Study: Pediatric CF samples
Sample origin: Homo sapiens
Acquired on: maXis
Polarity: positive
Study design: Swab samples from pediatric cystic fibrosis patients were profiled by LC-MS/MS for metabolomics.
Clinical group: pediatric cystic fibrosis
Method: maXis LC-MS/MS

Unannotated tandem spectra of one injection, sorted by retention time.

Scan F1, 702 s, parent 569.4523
m/z | Intensity
285.1814 | 1.00
569.4568 | 0.55
226.9518 | 0.28
286.1970 | 0.20
567.4502 | 0.16
287.1554 | 0.16
261.1426 | 0.12
162.9989 | 0.12
313.2135 | 0.11
287.1921 | 0.09
311.2996 | 0.08
485.3689 | 0.08
169.1189 | 0.08
393.2720 | 0.08
138.1035 | 0.07
189.0430 | 0.07
263.2121 | 0.07
107.0912 | 0.07
245.1533 | 0.07
137.1286 | 0.07
147.0104 | 0.07
123.0793 | 0.07
498.4024 | 0.07
151.1051 | 0.06
273.1700 | 0.06
165.1235 | 0.06
279.2297 | 0.06
158.9709 | 0.06
260.1265 | 0.06
567.5021 | 0.06
201.1275 | 0.06
337.1084 | 0.06
90.9940 | 0.06
156.1508 | 0.06
184.8871 | 0.06
203.1760 | 0.06

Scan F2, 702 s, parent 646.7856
m/z | Intensity
337.1015 | 1.00
175.1316 | 0.40
563.3678 | 0.36
291.2165 | 0.32
447.2901 | 0.30
117.0919 | 0.25
157.1261 | 0.21
387.2240 | 0.21
621.4210 | 0.18
115.0737 | 0.18
619.3915 | 0.16
197.1078 | 0.16
89.0584 | 0.16
644.4902 | 0.16
361.2335 | 0.16
99.0785 | 0.14
445.2765 | 0.14
233.1705 | 0.14
622.4110 | 0.13
438.2893 | 0.13
506.3336 | 0.12
503.3342 | 0.12
331.1986 | 0.12
389.2447 | 0.12
643.4647 | 0.11
505.3306 | 0.11
448.2995 | 0.11
273.1394 | 0.11
467.3160 | 0.10
564.3755 | 0.10
643.4997 | 0.10
545.3693 | 0.10
458.3113 | 0.10
186.1245 | 0.09
524.3271 | 0.09
216.1476 | 0.09

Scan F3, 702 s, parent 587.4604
m/z | Intensity
301.1752 | 1.00
303.1919 | 0.83
587.4575 | 0.38
585.4434 | 0.38
304.1963 | 0.19
151.1134 | 0.14
275.1637 | 0.13
299.1654 | 0.12
158.9633 | 0.12
511.4147 | 0.11
227.1380 | 0.11
85.0671 | 0.09
245.1918 | 0.09
203.0022 | 0.08
90.9769 | 0.08
273.1507 | 0.08
584.4727 | 0.08
319.2116 | 0.08
255.2420 | 0.08
263.1911 | 0.07
311.2906 | 0.07
525.4234 | 0.07
97.0634 | 0.07
124.9998 | 0.07
301.3729 | 0.07
569.4578 | 0.06
181.0918 | 0.06
279.2273 | 0.06
514.8118 | 0.06
149.0580 | 0.06
329.2318 | 0.06
519.2626 | 0.06
331.9428 | 0.06
413.3665 | 0.06
303.2953 | 0.05
585.5302 | 0.05

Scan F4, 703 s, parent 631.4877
m/z | Intensity
317.1712 | 1.00
629.4758 | 0.36
628.7559 | 0.29
629.0952 | 0.24
631.4884 | 0.21
629.4264 | 0.17
345.2112 | 0.14
629.7652 | 0.11
347.2201 | 0.09
226.9561 | 0.09
319.1825 | 0.08
317.2175 | 0.07
325.2772 | 0.06
318.1723 | 0.05
169.1287 | 0.05
275.1665 | 0.05
210.1147 | 0.05
133.0974 | 0.04
307.2678 | 0.04
227.1993 | 0.04
299.1582 | 0.04
309.2724 | 0.04
179.1844 | 0.04
323.2375 | 0.04
222.2300 | 0.04
153.0876 | 0.04
197.1494 | 0.04
244.9566 | 0.04
139.0592 | 0.03
158.9694 | 0.03
317.3514 | 0.03
137.0642 | 0.03
259.1746 | 0.03
565.3836 | 0.03
309.2277 | 0.03
379.2630 | 0.03

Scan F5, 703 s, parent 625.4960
m/z | Intensity
625.5016 | 1.00
317.1705 | 0.17
343.2200 | 0.11
183.1011 | 0.10
563.3770 | 0.09
621.4208 | 0.09
447.2860 | 0.08
389.2509 | 0.07
505.3357 | 0.06
117.0932 | 0.06
467.3119 | 0.06
167.1047 | 0.05
438.2892 | 0.05
313.1991 | 0.04
137.0990 | 0.04
345.2122 | 0.04
195.1015 | 0.04
342.2091 | 0.04
558.4775 | 0.04
623.4524 | 0.04
307.2068 | 0.04
139.1098 | 0.04
295.1920 | 0.04
227.2021 | 0.04
115.0761 | 0.03
151.0743 | 0.03
622.5284 | 0.03
153.0918 | 0.03
149.0930 | 0.03
331.2085 | 0.03
622.4304 | 0.03
387.2307 | 0.03
229.2050 | 0.03
438.7808 | 0.03
341.2119 | 0.03
458.3032 | 0.03

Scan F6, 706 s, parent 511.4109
m/z | Intensity
227.1387 | 1.00
511.4137 | 0.42
422.4703 | 0.32
240.2684 | 0.26
228.1465 | 0.06
93.0690 | 0.06
365.1379 | 0.05
508.4024 | 0.04
147.1179 | 0.04
161.1368 | 0.04
238.2546 | 0.04
229.1441 | 0.03
145.1020 | 0.03
100.1090 | 0.03
508.4834 | 0.03
95.0864 | 0.03
245.9586 | 0.03
184.8911 | 0.03
308.2676 | 0.03
133.0989 | 0.03
165.1612 | 0.03
238.8574 | 0.03
345.2960 | 0.02
217.1941 | 0.02

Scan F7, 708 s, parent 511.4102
m/z | Intensity
227.1384 | 1.00
511.4096 | 0.51
228.1424 | 0.17
422.4702 | 0.16
240.2667 | 0.06

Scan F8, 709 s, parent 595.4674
m/z | Intensity
311.1962 | 1.00
595.4709 | 0.52
312.1994 | 0.20
160.0870 | 0.14
284.1714 | 0.07
283.1598 | 0.07
341.2457 | 0.06
411.3594 | 0.05
593.4525 | 0.04
188.1397 | 0.04
339.1898 | 0.04
593.4849 | 0.04
253.2180 | 0.04
161.1326 | 0.04
147.0884 | 0.04
239.1514 | 0.03
119.0851 | 0.03
437.3497 | 0.03
183.1030 | 0.03
186.0589 | 0.03
197.1299 | 0.03
90.9768 | 0.03
299.2543 | 0.03
159.1135 | 0.03
143.0856 | 0.03
226.9422 | 0.03
177.1084 | 0.03
342.2387 | 0.02
400.3061 | 0.02
407.1971 | 0.02
282.3165 | 0.02
435.3081 | 0.02
149.0969 | 0.02
283.1287 | 0.02
201.1571 | 0.02

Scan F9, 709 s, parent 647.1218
m/z | Intensity
447.2924 | 1.00
563.3705 | 0.70
175.1321 | 0.65
621.4189 | 0.61
505.3328 | 0.58
337.1052 | 0.57
117.0904 | 0.55
645.5023 | 0.47
244.1644 | 0.46
448.2927 | 0.42
233.1739 | 0.40
389.2523 | 0.32
215.1431 | 0.30
186.1215 | 0.30
291.2151 | 0.26
511.4068 | 0.25
331.2135 | 0.25
564.3881 | 0.24
525.3506 | 0.23
438.2849 | 0.23
409.2705 | 0.22
506.3406 | 0.21
619.3986 | 0.20
467.3053 | 0.19
115.0750 | 0.19
157.1199 | 0.19
313.1939 | 0.18
645.4637 | 0.18
273.1930 | 0.17
197.1122 | 0.17
157.1022 | 0.16
380.2446 | 0.16
187.1581 | 0.15
622.4211 | 0.15
438.7898 | 0.14
561.3665 | 0.13

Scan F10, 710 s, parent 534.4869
m/z | Intensity
227.1983 | 1.00
228.2016 | 0.12
532.3464 | 0.10
227.1387 | 0.09
133.0869 | 0.08
145.0974 | 0.05
163.1549 | 0.05
147.1214 | 0.05
143.0838 | 0.04
205.1567 | 0.04
158.9660 | 0.04
187.1424 | 0.04
81.0718 | 0.03
262.2394 | 0.03
177.1283 | 0.03
282.2834 | 0.03
135.0890 | 0.03
226.9502 | 0.03
531.4476 | 0.03
114.1026 | 0.03
99.0801 | 0.02
184.9715 | 0.02
485.3488 | 0.02
107.0845 | 0.02
185.1208 | 0.02
250.3078 | 0.02
119.0837 | 0.02
532.4785 | 0.02

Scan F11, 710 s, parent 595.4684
m/z | Intensity
311.1955 | 1.00
595.4694 | 0.57
312.2001 | 0.25
160.0851 | 0.13
313.2063 | 0.06
105.0691 | 0.04
343.2245 | 0.03
200.9589 | 0.03
593.5160 | 0.03
159.1091 | 0.03
265.2688 | 0.03
125.0566 | 0.02
259.1873 | 0.02
217.1187 | 0.02
107.0857 | 0.02
125.0918 | 0.02
537.4340 | 0.02
217.1595 | 0.02
150.1283 | 0.02
346.0980 | 0.02
458.3510 | 0.02
400.3083 | 0.02
315.1608 | 0.02
121.0999 | 0.02
165.1333 | 0.02
328.3010 | 0.02

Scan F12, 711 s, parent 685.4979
m/z | Intensity
401.2263 | 1.00
685.4947 | 0.91
403.2457 | 0.66
683.5328 | 0.40
443.3469 | 0.23
402.2225 | 0.22
235.1102 | 0.14
683.6268 | 0.12
221.1125 | 0.12
682.5729 | 0.11
195.0978 | 0.10
387.2524 | 0.10
339.3242 | 0.09
151.1216 | 0.09
336.2106 | 0.09
149.0609 | 0.09
399.2193 | 0.09
515.3851 | 0.09
403.3071 | 0.09
661.4422 | 0.09
467.8175 | 0.08
157.1192 | 0.08
323.2628 | 0.08
386.3828 | 0.08
327.2576 | 0.08
133.0998 | 0.08
466.3507 | 0.08
516.4355 | 0.08
373.2239 | 0.07
383.2135 | 0.07
422.3311 | 0.07
615.4708 | 0.07
567.4671 | 0.07
229.0855 | 0.07
138.0252 | 0.07
142.9458 | 0.07

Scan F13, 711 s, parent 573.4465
m/z | Intensity
227.1987 | 1.00
573.4467 | 0.28
233.1130 | 0.20
291.1953 | 0.16
261.1390 | 0.11
251.1257 | 0.06
285.1691 | 0.06
228.2064 | 0.05
312.2595 | 0.05
287.1868 | 0.04
337.0919 | 0.04
123.1105 | 0.04
93.0677 | 0.04
459.2632 | 0.04
203.0597 | 0.04
259.1647 | 0.03
235.1199 | 0.03
263.1263 | 0.03
292.1923 | 0.03
570.5308 | 0.03
261.1134 | 0.03
338.0985 | 0.03
264.1686 | 0.03
571.4253 | 0.03
233.0736 | 0.03
269.2549 | 0.03
122.9245 | 0.03
288.1608 | 0.03
303.1952 | 0.02
262.1375 | 0.02
287.1612 | 0.02

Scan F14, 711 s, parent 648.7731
m/z | Intensity
337.1033 | 1.00
648.7739 | 0.51
447.2892 | 0.42
563.3707 | 0.32
621.4186 | 0.25
389.2520 | 0.25
175.1325 | 0.25
117.0924 | 0.23
438.2905 | 0.20
157.1245 | 0.18
505.3332 | 0.18
291.2157 | 0.16
233.1739 | 0.16
380.2444 | 0.14
186.1256 | 0.13
467.3058 | 0.12
429.2795 | 0.12
496.8279 | 0.12
646.5176 | 0.10
645.5253 | 0.10
338.1079 | 0.10
622.4199 | 0.10
506.3326 | 0.10
445.2775 | 0.09
525.3430 | 0.09
565.3819 | 0.09
206.1384 | 0.08
409.2639 | 0.08
273.1842 | 0.08
545.8645 | 0.08
554.8776 | 0.08
438.7848 | 0.07
303.2275 | 0.07
115.0741 | 0.07
466.8018 | 0.07
197.1088 | 0.06

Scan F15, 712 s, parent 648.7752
m/z | Intensity
337.1018 | 1.00
648.7715 | 0.46
447.2923 | 0.39
621.4218 | 0.25
389.2521 | 0.21
117.0915 | 0.19
438.2892 | 0.19
505.3361 | 0.18
380.2400 | 0.14
467.3098 | 0.12
367.2262 | 0.11
564.3724 | 0.11
338.1080 | 0.11
175.1306 | 0.11
438.7875 | 0.10
331.2033 | 0.10
115.0748 | 0.10
273.1924 | 0.09
302.2072 | 0.09
496.8336 | 0.08
503.3126 | 0.08
487.3244 | 0.08
380.7520 | 0.08
554.8673 | 0.08
409.2618 | 0.08
313.1947 | 0.08
429.2758 | 0.07
157.1202 | 0.07
379.2339 | 0.07
449.3023 | 0.07
342.2210 | 0.07
448.2943 | 0.06
213.1574 | 0.06
371.2416 | 0.06
244.1653 | 0.06
445.2779 | 0.06

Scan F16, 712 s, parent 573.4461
m/z | Intensity
227.2004 | 1.00
573.4473 | 0.36
291.1962 | 0.33
233.1126 | 0.14
261.1421 | 0.08
337.1095 | 0.08
95.1204 | 0.07
105.0322 | 0.06
234.1192 | 0.05
319.2105 | 0.05
292.2119 | 0.05
228.2046 | 0.05
170.1312 | 0.05
287.1915 | 0.05
571.4450 | 0.04
233.0221 | 0.04
311.2926 | 0.04
245.1406 | 0.03
298.9722 | 0.03
565.4360 | 0.03
570.3035 | 0.03
570.4836 | 0.03
251.1185 | 0.03
288.2027 | 0.03
162.8994 | 0.03
449.3291 | 0.03
224.0630 | 0.03
567.8026 | 0.03

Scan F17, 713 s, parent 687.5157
m/z | Intensity
403.2446 | 1.00
685.4968 | 0.67
401.2291 | 0.61
687.5183 | 0.54
404.2436 | 0.27
684.5350 | 0.16
405.2474 | 0.14
685.4252 | 0.12
373.2322 | 0.12
683.5369 | 0.11
402.2376 | 0.10
375.2066 | 0.10
444.3563 | 0.10
345.2073 | 0.10
255.1637 | 0.09
213.1223 | 0.09
443.3732 | 0.09
345.2434 | 0.09
395.3764 | 0.09
263.1223 | 0.09
349.2274 | 0.09
623.4543 | 0.09
109.0939 | 0.09
117.0886 | 0.08
175.1416 | 0.08
305.1643 | 0.08
685.5750 | 0.08
398.2839 | 0.08
307.2477 | 0.08
301.1310 | 0.07
387.2514 | 0.07
503.3597 | 0.07
217.1642 | 0.07
285.1825 | 0.07
134.1040 | 0.07
317.1679 | 0.07

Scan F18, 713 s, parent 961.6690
m/z | Intensity
958.6892 | 1.00
961.6689 | 0.77
958.1876 | 0.54
959.1906 | 0.53
959.6884 | 0.32
273.1885 | 0.29
186.1228 | 0.28
302.2094 | 0.22
215.1438 | 0.20
159.1355 | 0.19
795.5410 | 0.19
331.2268 | 0.16
911.6299 | 0.16
99.0814 | 0.16
157.1191 | 0.16
505.3448 | 0.16
115.0766 | 0.15
563.3800 | 0.14
853.5808 | 0.14
621.4227 | 0.14
737.5013 | 0.14
679.4658 | 0.12
244.1625 | 0.12
389.2618 | 0.11
233.1744 | 0.11
680.4793 | 0.11
291.2144 | 0.10
206.1388 | 0.10
117.0914 | 0.10
447.2911 | 0.10
564.3803 | 0.10
175.1341 | 0.09
264.1765 | 0.09
293.1986 | 0.08
854.6038 | 0.08
360.2516 | 0.08

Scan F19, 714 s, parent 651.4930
m/z | Intensity
648.4371 | 1.00
337.1024 | 0.88
648.7734 | 0.80
367.2222 | 0.53
649.1072 | 0.52
648.1047 | 0.39
651.4950 | 0.31
649.4431 | 0.16
338.1081 | 0.14
369.2314 | 0.13
368.2295 | 0.09
395.2610 | 0.07
649.7735 | 0.06
121.1005 | 0.05
647.7433 | 0.05
109.1007 | 0.05
118.0894 | 0.03
408.2434 | 0.03
107.0863 | 0.03
229.1622 | 0.03
371.2532 | 0.03
111.0832 | 0.03
149.0557 | 0.03
340.1675 | 0.03
371.2156 | 0.03
499.3980 | 0.03
273.1429 | 0.03
336.3875 | 0.03
234.1038 | 0.03
448.3039 | 0.03
525.8438 | 0.03
526.4438 | 0.03
607.4628 | 0.03
397.2913 | 0.03
380.2453 | 0.03
648.0380 | 0.03

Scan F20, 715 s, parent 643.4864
m/z | Intensity
447.2915 | 1.00
175.1317 | 0.95
233.1748 | 0.93
117.0905 | 0.88
505.3309 | 0.84
641.5113 | 0.77
389.2494 | 0.68
621.4219 | 0.67
643.4890 | 0.59
409.2619 | 0.47
563.3806 | 0.46
273.1862 | 0.45
329.2042 | 0.43
291.2147 | 0.43
115.0744 | 0.41
157.1183 | 0.38
186.1225 | 0.38
215.1438 | 0.34
438.2867 | 0.30
380.2484 | 0.30
564.3864 | 0.27
331.2108 | 0.26
448.2917 | 0.26
244.1653 | 0.24
313.1992 | 0.24
506.3377 | 0.23
235.1591 | 0.22
349.2580 | 0.20
438.7810 | 0.19
359.2206 | 0.19
108.0876 | 0.18
545.3597 | 0.18
561.3535 | 0.18
622.4285 | 0.18
137.1067 | 0.17
525.3427 | 0.16

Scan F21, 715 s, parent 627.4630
m/z | Intensity
625.4954 | 1.00
471.3763 | 0.50
627.4612 | 0.29
344.2285 | 0.23
472.3763 | 0.19
513.3898 | 0.19
355.0659 | 0.18
325.2660 | 0.16
343.2247 | 0.16
226.9550 | 0.11
325.1899 | 0.10
316.1537 | 0.09
380.2526 | 0.09
472.4164 | 0.08
317.1713 | 0.08
319.1820 | 0.08
237.1898 | 0.08
94.0770 | 0.08
242.1571 | 0.07
99.0443 | 0.07
471.4673 | 0.07
179.1044 | 0.07
107.0791 | 0.07
183.0928 | 0.07
153.0901 | 0.07
219.2113 | 0.07
263.0086 | 0.07
621.4124 | 0.07
218.1135 | 0.07
197.1300 | 0.06
356.2387 | 0.06
170.0595 | 0.06
211.1751 | 0.06
345.2183 | 0.06
558.4908 | 0.06
563.3676 | 0.06

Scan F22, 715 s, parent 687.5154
m/z | Intensity
403.2422 | 1.00
687.5144 | 0.83
401.2328 | 0.32
685.4882 | 0.24
685.5402 | 0.24
404.2431 | 0.21
684.5222 | 0.15
684.5546 | 0.11
195.1022 | 0.10
109.0649 | 0.10
402.2446 | 0.10
102.0683 | 0.09
217.1909 | 0.09
443.3503 | 0.09
93.0709 | 0.09
356.3286 | 0.09
339.3239 | 0.09
515.4329 | 0.08
259.1609 | 0.08
375.2397 | 0.08
685.2726 | 0.08
303.9612 | 0.08
95.0893 | 0.08
209.1187 | 0.08
185.0985 | 0.07
224.1525 | 0.07
341.2754 | 0.07
603.4134 | 0.07
202.1703 | 0.07
373.2197 | 0.07
388.2640 | 0.07
607.4803 | 0.07
681.4773 | 0.07
251.1909 | 0.07
301.2125 | 0.07
572.4542 | 0.07

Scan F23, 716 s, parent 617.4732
m/z | Intensity
305.1673 | 1.00
227.2007 | 0.65
617.4688 | 0.47
331.2187 | 0.27
615.4683 | 0.22
614.4742 | 0.15
306.1779 | 0.14
239.1489 | 0.12
228.2032 | 0.10
269.1936 | 0.10
278.9072 | 0.09
447.2910 | 0.09
305.1353 | 0.09
311.1247 | 0.08
453.3939 | 0.08
329.3319 | 0.08
241.1579 | 0.08
311.3068 | 0.08
319.1630 | 0.07
111.1157 | 0.07
293.1641 | 0.07
121.1050 | 0.07
261.2162 | 0.07
187.1451 | 0.06
217.1351 | 0.06
559.3093 | 0.06
287.2733 | 0.06
517.3706 | 0.06
207.0550 | 0.06
333.2017 | 0.06
119.0783 | 0.06
445.2698 | 0.05
308.1756 | 0.05
337.2260 | 0.05
615.5931 | 0.05

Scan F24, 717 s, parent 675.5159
m/z | Intensity
365.1340 | 1.00
675.5215 | 0.69
337.1015 | 0.64
389.2265 | 0.42
673.5184 | 0.38
283.2604 | 0.38
227.2050 | 0.19
309.2767 | 0.19
119.0839 | 0.15
359.2131 | 0.15
367.3593 | 0.15
563.4046 | 0.12
361.1981 | 0.11
307.2624 | 0.10
243.0985 | 0.09
564.3830 | 0.09
367.2253 | 0.08
288.2340 | 0.08
121.1000 | 0.08
515.3903 | 0.08
376.2118 | 0.08
387.2485 | 0.08
391.2384 | 0.08
189.1142 | 0.08
298.1909 | 0.08
134.1030 | 0.08
421.4165 | 0.08
125.0974 | 0.07
323.2482 | 0.07
149.0932 | 0.07
311.2892 | 0.07
477.4051 | 0.07
137.1345 | 0.07
672.5216 | 0.07
153.1169 | 0.07
227.1781 | 0.07

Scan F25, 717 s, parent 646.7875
m/z | Intensity
389.2515 | 1.00
505.3343 | 0.99
563.3723 | 0.95
621.4161 | 0.90
233.1736 | 0.79
175.1323 | 0.79
447.2936 | 0.79
186.1233 | 0.76
117.0905 | 0.60
291.2147 | 0.42
215.1425 | 0.38
331.2090 | 0.36
438.2918 | 0.34
448.2989 | 0.33
622.4244 | 0.33
337.1051 | 0.33
467.3138 | 0.31
157.1037 | 0.31
506.3350 | 0.30
115.0764 | 0.30
564.3789 | 0.27
157.1201 | 0.26
409.2685 | 0.25
438.7933 | 0.23
313.2013 | 0.22
371.2350 | 0.21
137.1056 | 0.21
273.1882 | 0.20
643.4893 | 0.20
380.2496 | 0.20
409.7685 | 0.19
108.0880 | 0.18
244.1593 | 0.18
197.1150 | 0.16
390.2552 | 0.16
99.0815 | 0.15

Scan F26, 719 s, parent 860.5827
m/z | Intensity
792.5978 | 1.00
793.6041 | 0.41
794.5931 | 0.15
563.3727 | 0.08
496.3299 | 0.07
662.5994 | 0.07
117.0883 | 0.06
425.3818 | 0.06
858.6533 | 0.06
151.1058 | 0.06
233.1748 | 0.06
583.8848 | 0.06
317.2134 | 0.05
135.1168 | 0.05
423.3623 | 0.05
547.4032 | 0.05
293.1984 | 0.05
792.8293 | 0.05
261.2238 | 0.04
572.4111 | 0.04
679.4711 | 0.04
814.5830 | 0.04
857.6278 | 0.04
443.3458 | 0.04
856.6039 | 0.04
553.3481 | 0.04
262.1124 | 0.04
409.2636 | 0.04
273.1968 | 0.04
796.6700 | 0.04
554.3717 | 0.04
87.0473 | 0.04
858.5984 | 0.03
176.0340 | 0.03
349.2010 | 0.03
251.1761 | 0.03

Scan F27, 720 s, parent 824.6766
m/z | Intensity
255.2313 | 1.00
337.1085 | 0.19
133.0953 | 0.11
821.5906 | 0.11
226.9525 | 0.10
822.5704 | 0.10
207.1087 | 0.09
822.2377 | 0.09
821.6537 | 0.09
299.2592 | 0.09
256.2318 | 0.07
737.5198 | 0.07
190.0927 | 0.07
233.1746 | 0.06
310.2155 | 0.06
822.3106 | 0.06
126.1020 | 0.06
343.2901 | 0.05
511.4088 | 0.05
90.9767 | 0.05
179.1460 | 0.05
365.1387 | 0.05
227.1307 | 0.05
438.2980 | 0.05
273.1484 | 0.05
417.3705 | 0.05
107.0849 | 0.05
97.0659 | 0.05
161.1345 | 0.05
329.2457 | 0.05
544.3517 | 0.05
177.1164 | 0.05
181.1183 | 0.05
307.1323 | 0.05
340.3859 | 0.05
252.1213 | 0.05

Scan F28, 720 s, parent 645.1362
m/z | Intensity
117.0918 | 1.00
447.2897 | 0.99
389.2506 | 0.96
563.3745 | 0.91
175.1328 | 0.85
233.1729 | 0.83
621.4172 | 0.69
505.3346 | 0.69
186.1236 | 0.45
215.1432 | 0.41
157.1220 | 0.32
291.2167 | 0.32
244.1674 | 0.31
643.4984 | 0.28
487.3243 | 0.28
467.3036 | 0.27
115.0746 | 0.27
313.2005 | 0.25
380.2436 | 0.24
409.7678 | 0.23
438.2858 | 0.23
267.1725 | 0.23
496.3283 | 0.23
331.2082 | 0.22
564.3790 | 0.21
503.3232 | 0.20
506.3348 | 0.20
525.8502 | 0.18
448.2952 | 0.17
622.4237 | 0.17
409.2772 | 0.17
255.1575 | 0.16
561.3611 | 0.15
273.1844 | 0.15
371.2357 | 0.14
101.0944 | 0.14

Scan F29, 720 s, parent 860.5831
m/z | Intensity
792.5967 | 1.00
793.6010 | 0.60
794.6002 | 0.23
117.0918 | 0.14
856.6612 | 0.11
389.2556 | 0.09
226.9514 | 0.08
547.4108 | 0.08
233.1732 | 0.08
814.5931 | 0.07
612.4198 | 0.07
161.1273 | 0.07
662.6140 | 0.07
699.9740 | 0.07
549.4215 | 0.07
554.8795 | 0.06
857.6542 | 0.06
133.0844 | 0.06
409.2690 | 0.06
853.5861 | 0.06
187.1754 | 0.06
815.5693 | 0.06
420.8817 | 0.05
546.3704 | 0.05
565.3627 | 0.05
425.3764 | 0.05
665.6273 | 0.05
380.2444 | 0.05
611.8094 | 0.05
109.0767 | 0.05
353.2397 | 0.05
468.8042 | 0.05
699.4725 | 0.05
180.9891 | 0.05
311.2271 | 0.05
795.5472 | 0.05

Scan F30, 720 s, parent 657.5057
m/z | Intensity
371.2570 | 1.00
373.2338 | 0.74
657.5032 | 0.64
511.4126 | 0.41
372.2615 | 0.27
655.5191 | 0.24
374.2408 | 0.22
285.1818 | 0.22
307.2587 | 0.14
512.4152 | 0.14
227.1369 | 0.12
226.9471 | 0.12
399.2855 | 0.11
375.2517 | 0.11
385.2287 | 0.10
553.4347 | 0.10
379.2638 | 0.10
371.2119 | 0.09
403.2389 | 0.09
372.2189 | 0.09
166.0956 | 0.09
185.1190 | 0.08
583.8745 | 0.08
654.5535 | 0.08
178.1210 | 0.08
389.2462 | 0.08
165.0943 | 0.08
216.9311 | 0.08
341.2808 | 0.08
184.8889 | 0.07
404.2452 | 0.07
599.4982 | 0.07
157.1047 | 0.07
406.9234 | 0.07
475.3774 | 0.07
236.9861 | 0.07

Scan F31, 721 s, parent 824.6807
m/z | Intensity
255.2314 | 1.00
824.6836 | 0.38
511.4184 | 0.19
821.6315 | 0.17
337.1004 | 0.16
256.2371 | 0.11
822.5909 | 0.11
822.2536 | 0.10
299.2503 | 0.10
822.6594 | 0.10
275.2644 | 0.09
670.4545 | 0.09
363.9159 | 0.09
176.0649 | 0.08
409.7812 | 0.08
611.3828 | 0.08
759.6378 | 0.08
822.9230 | 0.08
497.0794 | 0.08
177.1097 | 0.08
251.1252 | 0.08
229.1633 | 0.07
496.3257 | 0.07
377.2296 | 0.07
438.2487 | 0.07
306.2280 | 0.07
539.3398 | 0.07
791.4619 | 0.07
409.2635 | 0.07
221.1313 | 0.07
256.1787 | 0.07
433.3268 | 0.06
339.3343 | 0.06
815.0535 | 0.06
127.1479 | 0.06
498.3919 | 0.06

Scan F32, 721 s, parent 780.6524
m/z | Intensity
255.2280 | 1.00
780.6547 | 0.42
226.9502 | 0.18
199.1438 | 0.16
778.6475 | 0.15
256.2318 | 0.13
371.2448 | 0.12
411.3714 | 0.12
642.4986 | 0.11
145.1070 | 0.11
241.2080 | 0.11
103.0537 | 0.11
465.3318 | 0.10
431.0820 | 0.10
401.2320 | 0.10
440.9498 | 0.10
505.3185 | 0.10
333.2043 | 0.09
359.2128 | 0.09
267.1666 | 0.09
149.0538 | 0.09
261.1790 | 0.09
499.3266 | 0.09
219.1394 | 0.09
275.2100 | 0.08
201.1612 | 0.08
124.0828 | 0.08
273.2287 | 0.08
147.1252 | 0.08
339.2568 | 0.08
648.4261 | 0.08
107.0830 | 0.08
173.1525 | 0.08
365.1295 | 0.08
445.2924 | 0.08
205.1710 | 0.08

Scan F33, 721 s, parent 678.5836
m/z | Intensity
365.1343 | 1.00
337.1029 | 0.41
283.2609 | 0.18
366.1331 | 0.15
395.2546 | 0.14
397.2665 | 0.11
338.1055 | 0.09
675.5121 | 0.08
367.1352 | 0.06
227.2002 | 0.05
327.2263 | 0.05
325.2216 | 0.04
396.2503 | 0.04
676.5180 | 0.04
123.1174 | 0.04
267.1181 | 0.03
339.1105 | 0.03
191.1430 | 0.03
189.1257 | 0.03
131.0801 | 0.03
613.4643 | 0.03
308.2675 | 0.03
259.1274 | 0.03
209.1315 | 0.03
135.0818 | 0.03
678.5847 | 0.03
632.4453 | 0.02
326.2795 | 0.02
608.4693 | 0.02
496.8047 | 0.02
361.2357 | 0.02
99.1180 | 0.02
296.1522 | 0.02
279.1570 | 0.02
187.1506 | 0.02
214.1439 | 0.02

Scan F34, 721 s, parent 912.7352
m/z | Intensity
255.2305 | 1.00
256.2299 | 0.26
909.7324 | 0.16
573.4541 | 0.13
259.2103 | 0.12
433.3005 | 0.11
365.1463 | 0.11
99.0814 | 0.11
349.1960 | 0.11
283.2653 | 0.11
595.4734 | 0.11
909.6533 | 0.11
910.6462 | 0.11
239.1537 | 0.10
502.2735 | 0.10
123.1075 | 0.10
655.4981 | 0.10
173.1890 | 0.10
183.1009 | 0.10
341.2808 | 0.10
233.1738 | 0.09
296.9975 | 0.09
234.0802 | 0.09
371.2999 | 0.09
720.5084 | 0.09
810.6292 | 0.09
121.0980 | 0.09
426.2855 | 0.09
465.3387 | 0.09
201.1653 | 0.08
563.0499 | 0.08
283.1546 | 0.08
433.2294 | 0.08
679.5172 | 0.08
133.0883 | 0.08
562.3587 | 0.08

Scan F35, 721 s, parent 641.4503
m/z | Intensity
447.2936 | 1.00
505.3302 | 0.98
117.0924 | 0.89
233.1727 | 0.78
175.1314 | 0.63
563.3813 | 0.61
621.4156 | 0.57
291.2162 | 0.49
389.2494 | 0.44
639.4962 | 0.42
157.1239 | 0.39
337.1044 | 0.36
115.0722 | 0.34
295.1962 | 0.34
244.1617 | 0.33
99.0780 | 0.30
325.2054 | 0.28
173.1187 | 0.24
561.3574 | 0.24
369.2483 | 0.23
465.3305 | 0.23
204.1570 | 0.22
159.1376 | 0.22
231.1547 | 0.19
195.1022 | 0.18
215.1630 | 0.18
183.1020 | 0.17
558.4219 | 0.17
108.0846 | 0.17
329.2051 | 0.17
368.2654 | 0.16
351.2210 | 0.16
564.3802 | 0.15
398.2847 | 0.15
500.3730 | 0.15
506.3398 | 0.15

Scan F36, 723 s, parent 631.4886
m/z | Intensity
319.1880 | 1.00
631.4899 | 0.36
320.1922 | 0.25
629.4951 | 0.17
307.2656 | 0.13
628.4955 | 0.11
321.1936 | 0.11
343.2191 | 0.11
227.1977 | 0.09
344.2295 | 0.09
283.2531 | 0.08
347.2107 | 0.08
353.2403 | 0.08
226.9502 | 0.07
325.2749 | 0.07
629.4553 | 0.07
337.0991 | 0.07
372.2582 | 0.06
329.2005 | 0.06
117.0910 | 0.05
112.1173 | 0.05
158.9632 | 0.05
107.0848 | 0.05
221.1149 | 0.05
275.1602 | 0.04
217.1174 | 0.04
409.3846 | 0.04
145.0980 | 0.04
345.2283 | 0.04
183.9011 | 0.04
307.1869 | 0.04
241.2197 | 0.04
310.1431 | 0.04
125.1378 | 0.04
311.2893 | 0.04
325.2047 | 0.04

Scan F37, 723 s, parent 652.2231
m/z | Intensity
337.1033 | 1.00
648.7705 | 0.27
649.1083 | 0.19
648.4376 | 0.18
338.1091 | 0.16
649.4516 | 0.12
369.2327 | 0.07
367.2212 | 0.07
371.2521 | 0.06
339.1084 | 0.05
649.5589 | 0.04
649.7740 | 0.04
155.1061 | 0.03
147.1198 | 0.03
101.0619 | 0.02
365.2274 | 0.02
380.2484 | 0.02
113.1340 | 0.02
243.1462 | 0.02
260.2413 | 0.02
467.3062 | 0.02
563.3715 | 0.02
167.1084 | 0.02
381.0206 | 0.02
343.1774 | 0.02

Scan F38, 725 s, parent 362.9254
m/z | Intensity
105.0337 | 1.00
163.0754 | 0.60
164.0788 | 0.58
90.9758 | 0.25
158.9678 | 0.20
243.1092 | 0.11
97.0642 | 0.10
104.0590 | 0.10
160.1154 | 0.09
274.2194 | 0.07
199.1521 | 0.07

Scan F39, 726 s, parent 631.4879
m/z | Intensity
319.1875 | 1.00
631.4896 | 0.29
320.1899 | 0.16
283.2638 | 0.14
343.2298 | 0.10
226.9500 | 0.09
629.4644 | 0.08
227.1994 | 0.07
344.2235 | 0.06
628.4977 | 0.05
321.1932 | 0.05
496.8353 | 0.03
365.1369 | 0.03
325.2682 | 0.03
123.0445 | 0.03
167.0518 | 0.03
275.2005 | 0.03
362.9227 | 0.03
189.1636 | 0.03
320.1566 | 0.02
115.0708 | 0.02
226.1707 | 0.02
121.1011 | 0.02
149.0915 | 0.02
267.1559 | 0.02
158.9604 | 0.02
553.5401 | 0.02
242.8824 | 0.02
351.2352 | 0.02
402.3140 | 0.02
421.4376 | 0.02
495.2298 | 0.02
87.0448 | 0.02
100.1135 | 0.02
318.0933 | 0.02
278.1404 | 0.02

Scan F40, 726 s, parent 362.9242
m/z | Intensity
105.0326 | 1.00
163.0757 | 0.61
243.0980 | 0.26
158.9625 | 0.23
164.0782 | 0.22
91.0551 | 0.21
90.9748 | 0.10
226.9496 | 0.09
107.0437 | 0.09
361.2001 | 0.06
